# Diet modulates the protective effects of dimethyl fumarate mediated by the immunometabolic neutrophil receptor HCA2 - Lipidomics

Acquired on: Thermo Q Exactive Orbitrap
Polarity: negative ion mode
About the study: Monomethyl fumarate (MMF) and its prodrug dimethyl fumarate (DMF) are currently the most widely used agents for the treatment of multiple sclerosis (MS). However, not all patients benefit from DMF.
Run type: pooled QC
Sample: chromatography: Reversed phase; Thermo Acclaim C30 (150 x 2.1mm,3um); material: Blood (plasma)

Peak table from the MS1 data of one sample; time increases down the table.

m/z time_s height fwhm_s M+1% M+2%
940.5576 1105 4.3e4 10 - -
1192.9928 1105 4.2e4 44 92 48
931.5346 1105 3.9e4 10 54 -
886.7401 1105 3.5e4 10 - -
976.5360 1105 3.4e4 10 - -
694.6759 1107 1.0e5 14 49 -
730.6538 1107 3.6e4 14 - -
1151.8205 1109 8.9e4 16 76 29
1164.9612 1109 5.2e4 46 - -
985.8016 1109 5.0e4 15 95 37
1109.9001 1109 4.3e4 27 - -
1056.7680 1111 1.6e5 11 70 31
1011.8202 1111 9.8e4 20 71 -
938.7612 1111 8.9e4 11 60 -
1260.7303 1111 4.9e4 11 76 43
807.5726 1111 3.9e4 11 69 -
1037.7854 1111 3.5e4 18 - -
724.6868 1111 3.5e4 8 - -
708.6559 1112 7.8e5 11 48 13
662.6501 1112 3.7e5 11 50 12
725.6461 1112 2.8e5 8 46 13
698.6271 1112 2.6e5 11 48 35
1124.7556 1112 8.2e4 11 73 31
1192.7422 1112 6.3e4 11 72 36
1082.7814 1112 4.5e4 40 88 -
794.7286 1112 3.9e4 10 - -
1328.7157 1112 3.6e4 13 85 -
1014.7948 1114 2.4e5 40 72 -
977.9047 1114 9.7e4 10 64 -
844.7468 1114 6.4e4 8 50 -
994.8946 1114 5.9e4 7 80 -
870.7610 1114 3.5e4 13 - -
1010.8401 1118 1.1e5 17 - -
394.8928 1120 2.0e5 18 8 -
598.8563 1120 1.9e5 123 12 9
666.8445 1120 1.7e5 120 15 13
734.8324 1120 1.4e5 108 - -
964.7808 1120 1.1e5 22 57 -
408.9087 1120 9.4e4 22 - -
378.1555 1120 8.0e4 13 - -
544.8848 1120 7.9e4 31 - -
472.8363 1120 7.7e4 18 - -
816.8362 1120 7.0e4 145 - -
608.8128 1120 6.5e4 29 - -
462.8811 1120 6.3e4 27 - -
870.8086 1120 6.0e4 104 - -
326.9048 1120 5.8e4 16 - -
743.6040 1120 5.8e4 10 - -
1078.8317 1120 4.6e4 108 - -
744.7888 1120 4.4e4 50 - -
708.8343 1120 4.3e4 23 - -
640.8458 1120 4.2e4 16 - -
952.8116 1120 4.2e4 83 - -
438.1008 1120 3.9e4 18 - -
679.5719 1120 3.9e4 8 - -
772.8100 1120 3.7e4 100 - -
476.8966 1120 3.5e4 22 - -
612.8730 1123 1.2e5 30 11 -
991.7975 1123 8.4e4 31 - -
802.8205 1123 7.9e4 148 - -
884.8239 1123 5.3e4 107 - -
814.6755 1126 4.2e4 16 61 -
938.7974 1129 4.0e4 86 - -
1032.8121 1131 3.7e4 10 - -
505.5027 1134 1.4e5 10 38 -
680.6616 1134 1.3e5 10 47 -
710.6725 1134 8.0e4 13 49 -
664.6667 1134 3.7e4 10 - -
738.7041 1138 5.9e4 12 44 -
672.4498 1138 3.7e4 80 - -
722.6730 1141 1.5e5 12 48 -
676.6665 1141 7.0e4 12 45 -
712.6443 1141 4.3e4 12 56 -
739.6635 1141 3.9e4 12 - -
731.6045 1144 4.1e4 9 47 -
1040.8126 1146 1.4e5 15 63 -
1108.8993 1146 4.6e4 37 - -
1193.9977 1146 3.6e4 35 - -
887.7048 1148 6.7e4 10 61 -
902.7290 1148 3.5e4 25 52 -
1012.7323 1150 4.8e4 13 - -
820.7463 1153 7.7e4 13 53 -
648.3692 1156 1.5e5 80 - -
658.3981 1156 1.3e5 80 - -
1042.8274 1156 8.9e4 38 63 -
846.7619 1156 5.9e4 11 63 -
700.4455 1156 4.7e4 102 49 -
918.7208 1156 4.6e4 20 49 -
1016.8124 1159 2.8e5 15 62 -
676.4004 1159 2.4e5 51 43 38
686.4291 1159 2.0e5 104 42 -
704.4319 1159 1.5e5 80 40 36
714.4606 1159 1.2e5 104 51 -
966.7938 1159 8.2e4 12 67 -
742.4922 1159 6.9e4 105 53 -
732.4634 1159 6.9e4 82 61 44
1136.9310 1159 6.2e4 37 85 -
700.4811 1159 5.9e4 123 45 -
1084.7991 1159 5.9e4 15 67 49
666.3713 1159 5.7e4 107 40 61
1164.9626 1159 5.6e4 34 85 39
724.6879 1159 4.6e4 10 - -
1109.9019 1159 4.2e4 35 51 -
1192.9941 1159 3.7e4 37 - -
690.4519 1159 3.4e4 102 45 45
1013.8307 1161 6.5e4 26 74 23
768.7138 1161 4.5e4 13 - -
722.7080 1161 4.4e4 10 - -
760.4949 1161 4.0e4 78 59 -
822.7617 1163 4.5e4 10 - -
992.8121 1165 7.0e4 23 63 33
830.8460 1165 4.8e4 99 - -
999.7254 1168 2.2e5 10 67 25
988.7285 1168 5.5e4 13 63 -
820.8952 1168 4.9e4 73 - -
590.9043 1168 3.5e4 62 - -
1019.8299 1171 5.7e4 31 - -
510.8827 1174 1.6e5 62 - -
680.8600 1174 1.1e5 120 - -
748.8479 1174 8.9e4 159 18 -
728.8626 1174 6.7e4 69 - -
684.9184 1174 6.2e4 62 - -
564.9380 1174 5.7e4 62 - -
741.8674 1174 5.4e4 107 - -
512.8796 1174 5.0e4 62 - -
704.8193 1174 3.9e4 54 - -
469.9142 1174 3.5e4 70 - -
656.8880 1176 6.2e5 66 11 5
724.8760 1176 4.5e5 71 13 5
602.9153 1176 3.9e5 62 11 -
792.8644 1176 3.1e5 100 - -
670.9035 1176 2.9e5 59 13 -
738.8916 1176 2.3e5 69 13 -
578.8708 1176 2.0e5 59 9 -
860.8525 1176 1.9e5 100 - -
806.8800 1176 1.7e5 100 18 -
646.8589 1176 1.7e5 54 11 34
384.9362 1176 1.5e5 62 - -
316.9482 1176 1.5e5 62 - -
714.8470 1176 1.4e5 69 12 36
874.8675 1176 1.4e5 71 14 -
942.8561 1176 1.1e5 99 - -
782.8356 1176 9.6e4 104 - -
605.8907 1176 9.1e4 69 13 -
630.8882 1176 7.5e4 67 - -
660.8745 1176 7.5e4 54 - -
673.8788 1176 7.4e4 71 - -
1064.8160 1176 6.0e4 116 - -
918.8123 1176 5.6e4 100 26 46
762.8568 1176 5.4e4 68 - -
766.8648 1176 5.1e4 99 - -
700.9145 1176 4.5e4 71 - -
694.8686 1176 4.5e4 71 - -
837.0787 1176 4.4e4 54 - -
562.9000 1176 4.3e4 62 - -
784.8330 1176 3.9e4 54 - -
1132.8029 1176 3.8e4 114 - -
834.8538 1176 3.8e4 106 - -
619.9059 1176 3.8e4 61 - -
636.8305 1176 3.7e4 54 - -
898.8341 1176 3.6e4 114 - -
956.8724 1176 3.4e4 99 - -
530.8675 1179 9.7e4 69 - -
537.9021 1179 8.9e4 62 - -
698.8760 1179 6.7e4 69 - -
994.8279 1179 4.1e4 13 - -
809.8555 1179 3.8e4 90 - -
996.8282 1181 1.0e5 99 - -
769.0907 1181 4.7e4 59 - -
1044.8402 1184 6.8e4 32 65 -
632.9266 1184 6.4e4 66 - -
793.8690 1184 4.2e4 69 - -
862.6878 1187 1.2e5 11 61 -
850.8238 1187 7.2e4 104 - -
796.8517 1187 5.5e4 82 - -
1449.9822 1187 3.4e4 17 90 -
533.5314 1195 1.1e5 11 - -
874.7918 1195 6.6e4 14 62 -
1046.8528 1195 4.7e4 25 - -
572.8555 1195 3.5e4 72 - -
1092.9046 1198 2.0e5 14 83 -
848.7736 1198 6.2e4 14 59 -
976.8384 1198 5.6e4 14 70 -
1160.8917 1198 5.1e4 11 91 -
995.8283 1198 3.5e4 32 - -
1118.9223 1201 6.5e4 8 - -
1066.8898 1203 1.0e5 14 84 40
592.8865 1206 7.5e4 62 - -
580.8680 1206 6.5e4 62 - -
932.8278 1206 5.0e4 99 - -
752.9073 1206 4.9e4 99 - -
864.8395 1206 4.7e4 100 - -
888.8832 1206 4.3e4 69 - -
626.8785 1206 4.3e4 64 - -
796.7430 1206 3.9e4 11 - -
558.8892 1206 3.6e4 54 - -
1047.8590 1206 3.5e4 22 - -
1119.9081 1209 1.7e5 25 72 27
1187.8960 1209 5.8e4 19 58 -
1094.8970 1211 8.0e4 30 41 -
